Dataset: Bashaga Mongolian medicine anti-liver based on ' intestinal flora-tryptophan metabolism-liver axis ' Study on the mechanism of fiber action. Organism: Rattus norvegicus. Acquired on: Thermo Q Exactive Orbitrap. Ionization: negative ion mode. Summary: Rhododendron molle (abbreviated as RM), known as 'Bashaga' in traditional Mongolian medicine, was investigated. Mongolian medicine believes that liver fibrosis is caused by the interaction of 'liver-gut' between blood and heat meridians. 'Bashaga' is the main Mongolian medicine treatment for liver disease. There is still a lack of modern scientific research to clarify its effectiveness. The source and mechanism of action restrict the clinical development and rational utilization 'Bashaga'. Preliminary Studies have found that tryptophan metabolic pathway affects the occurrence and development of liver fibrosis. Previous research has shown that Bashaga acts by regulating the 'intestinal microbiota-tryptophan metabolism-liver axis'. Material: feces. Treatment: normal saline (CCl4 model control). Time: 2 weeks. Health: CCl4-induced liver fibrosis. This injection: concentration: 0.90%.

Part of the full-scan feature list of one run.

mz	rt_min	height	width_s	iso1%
243.8989	4.72	1.9e6	52	-
199.8043	4.72	1.4e6	249	-
551.2684	4.72	1.2e6	11	32
245.8945	4.72	7.4e5	63	-
267.1601	4.76	1.3e6	9	17
526.3207	4.79	1.9e6	9	32
421.2596	4.79	1.5e6	9	28
377.2003	4.79	6.8e5	11	21
484.3027	4.83	1.5e6	6	28
524.3050	4.83	7.8e5	9	28
473.3271	4.86	4.2e6	9	31
122.8929	4.86	2.0e6	50	-
221.0814	4.86	2.0e6	9	13
329.2333	4.86	1.0e6	24	21
124.8900	4.86	7.5e5	37	-
593.3343	4.90	2.6e6	9	34
487.3428	4.94	2.7e6	11	31
255.1600	4.94	8.8e5	11	13
207.1020	4.94	6.2e5	9	-
501.3222	4.97	1.7e6	11	33
359.2439	4.97	6.3e5	9	-
359.1898	5.01	1.0e6	11	17
193.0862	5.05	1.5e6	9	-
293.1758	5.05	1.2e6	9	18
407.2803	5.05	1.1e6	11	30
377.2003	5.05	7.0e5	11	22
451.2702	5.08	5.4e5	15	27
539.3046	5.15	6.8e5	13	30
437.2906	5.22	2.3e7	9	27
391.2853	5.22	1.4e7	9	27
359.1897	5.22	8.2e6	17	18
187.8602	5.22	3.8e6	59	3
783.5772	5.22	3.5e6	11	56
537.2155	5.22	2.9e6	9	30
146.9648	5.22	2.6e6	13	-
160.8409	5.22	1.7e6	17	-
162.8380	5.22	1.6e6	17	-
459.2729	5.22	9.9e5	9	-
164.8351	5.22	5.2e5	9	-
315.2541	5.26	2.7e6	9	19
257.1756	5.26	2.7e6	9	15
410.2311	5.26	5.5e5	17	21
141.8669	5.30	2.5e6	22	3
537.2888	5.33	3.9e6	11	32
471.3113	5.33	1.6e6	13	29
526.3206	5.33	1.0e6	13	35
593.3343	5.33	7.3e5	15	36
595.3496	5.37	4.2e7	9	37
214.8794	5.37	6.0e6	212	-
658.3451	5.37	3.6e6	9	35
617.3312	5.37	1.8e6	9	33
593.1297	5.37	8.2e5	9	33
631.3260	5.37	7.0e5	9	-
680.3273	5.37	5.5e5	7	-
695.2745	5.37	5.3e5	7	-
407.2105	5.37	5.2e5	11	22
168.8861	5.41	2.5e6	212	-
122.8929	5.41	2.4e6	28	-
216.8764	5.41	1.9e6	212	-
124.8900	5.41	8.0e5	37	-
170.8832	5.41	7.8e5	210	-
487.3425	5.41	6.0e5	9	30
633.4001	5.44	7.5e5	9	34
309.1706	5.48	6.7e5	11	20
293.1758	5.51	4.2e6	11	17
499.3065	5.51	1.3e6	9	31
236.1049	5.51	8.1e5	9	-
510.3257	5.51	6.6e5	9	42
407.2802	5.51	6.3e5	11	27
221.1541	5.51	5.4e5	6	-
435.2749	5.55	2.6e7	9	27
389.2696	5.55	1.2e7	9	27
141.8669	5.55	1.7e6	15	-
473.3272	5.55	1.3e6	9	38
535.1998	5.55	1.2e6	11	28
457.2571	5.55	1.1e6	9	30
449.3272	5.55	5.4e5	11	26
425.2468	5.55	5.2e5	9	23
311.2228	5.59	8.1e5	11	20
313.2385	5.62	2.8e6	9	20
580.3277	5.66	9.7e5	9	30
485.3273	5.66	8.6e5	11	33
315.2541	5.69	4.3e6	15	18
174.9552	5.73	5.5e5	184	-
309.1707	5.77	3.4e6	9	18
473.3271	5.80	9.5e6	9	32
391.2854	5.80	6.0e6	13	26
483.2728	5.80	3.7e6	17	24
536.3227	5.80	6.5e5	9	30
339.1997	5.80	5.2e5	89	21
424.2469	5.84	1.3e7	9	20
122.8929	5.84	2.5e6	24	-
487.3429	5.84	1.7e6	11	32
141.8669	5.84	1.5e6	32	-
645.4943	5.87	8.8e5	9	-
374.2448	5.95	1.5e6	11	-
420.2504	5.95	1.5e6	9	27
485.3273	5.95	8.4e5	9	34
453.2317	5.98	1.2e6	9	25
580.3277	6.02	8.1e5	11	38
438.2625	6.05	2.9e6	11	-
473.3272	6.05	2.1e6	11	-
321.2070	6.05	1.8e6	9	20
596.3228	6.05	8.4e5	13	37
239.1286	6.09	2.6e6	9	12
195.1383	6.09	1.9e6	9	13
311.2228	6.09	7.2e5	24	20
293.1758	6.20	1.2e6	11	16
313.2384	6.24	2.3e6	17	20
389.2697	6.27	2.3e6	13	27
457.3323	6.31	1.1e7	11	31
535.2733	6.31	1.5e6	9	31
213.9160	6.31	8.3e5	87	-
241.8986	6.34	1.0e7	87	2
195.9053	6.34	5.3e6	87	2
122.8929	6.34	2.3e6	19	4
450.2625	6.34	1.4e6	13	22
224.9083	6.34	9.2e5	195	-
186.8968	6.34	8.6e5	223	-
239.9033	6.34	6.9e5	87	-
149.9120	6.34	5.4e5	87	-
103.9189	6.34	5.4e5	26	-
471.3115	6.38	1.3e6	11	28
505.3537	6.38	1.1e6	11	32
476.2781	6.49	2.6e6	9	27
122.8929	6.49	2.2e6	9	-
538.1874	6.49	1.2e6	11	26
438.2625	6.52	2.9e7	11	22
506.2498	6.52	9.2e5	9	22
315.2542	6.56	6.0e5	13	-
564.3307	6.59	1.2e6	11	31
479.3014	6.63	1.3e6	9	-
335.2229	6.63	6.4e5	9	-
588.3303	6.63	5.4e5	9	32
485.3273	6.67	6.6e5	9	36
476.2782	6.70	3.9e6	11	27
457.3321	6.70	1.6e6	9	28
391.2854	6.74	1.1e8	9	27
783.5772	6.74	1.4e7	9	-
437.2907	6.74	9.5e6	9	25
307.1914	6.74	4.0e6	9	16
459.2728	6.74	3.7e6	9	28
849.6242	6.74	3.3e6	6	64
491.2102	6.74	3.1e6	9	32
141.8669	6.74	2.8e6	15	-
427.2618	6.74	2.3e6	9	25
122.8929	6.74	2.3e6	15	-
143.8640	6.74	1.8e6	15	-
534.1921	6.74	1.2e6	9	31
162.8380	6.74	1.1e6	11	-
160.8409	6.74	1.1e6	11	-
476.2629	6.74	1.1e6	9	21
516.1500	6.74	9.5e5	9	29
337.2055	6.74	8.9e5	9	18
552.1269	6.74	8.8e5	9	-
554.1235	6.74	8.1e5	9	-
449.2438	6.74	6.5e5	9	-
523.3098	6.74	5.4e5	11	22
115.9194	6.74	5.3e5	39	-
508.2001	6.74	5.3e5	9	-
580.3278	6.77	2.6e6	13	35
467.2777	6.77	6.8e5	19	33
389.2698	6.81	2.0e7	9	27
457.2572	6.81	6.8e5	6	-
435.2750	6.81	6.2e5	9	24
489.1946	6.81	5.9e5	6	32
564.3306	6.85	3.3e6	9	30
315.2542	6.85	2.1e6	9	17
122.8929	6.85	2.1e6	24	-
535.2735	6.88	8.6e5	13	34
363.2212	6.95	9.5e5	11	19
455.3168	6.99	4.5e6	9	29
509.2882	7.06	2.7e6	24	30
510.3252	7.10	8.2e5	9	-
460.2835	7.10	7.7e5	9	31
540.3306	7.10	5.1e5	9	-
636.2016	7.17	1.0e6	9	39
634.2052	7.17	9.9e5	7	-
115.9194	7.17	8.0e5	19	-
598.2285	7.17	7.8e5	7	40
452.2783	7.21	8.8e7	9	23
552.2032	7.21	4.1e6	9	30
349.2384	7.21	3.2e6	9	21
520.2655	7.21	2.6e6	9	27
906.5664	7.21	1.8e6	7	-
537.2558	7.21	1.1e6	9	24
124.8900	7.21	9.1e5	104	-
347.2226	7.21	7.1e5	9	-
311.2228	7.24	4.0e6	9	20
373.2053	7.24	2.4e6	20	20
122.8929	7.28	2.2e6	20	-
725.3964	7.28	5.1e5	9	41
271.2279	7.32	2.0e6	11	16
540.3307	7.35	1.0e7	9	28
478.2939	7.35	1.3e6	9	26
557.3206	7.35	9.5e5	9	31
467.2778	7.39	3.8e6	22	23
146.9375	7.46	1.8e6	260	-
190.9277	7.46	1.5e6	124	-
222.8294	7.46	6.3e5	109	-
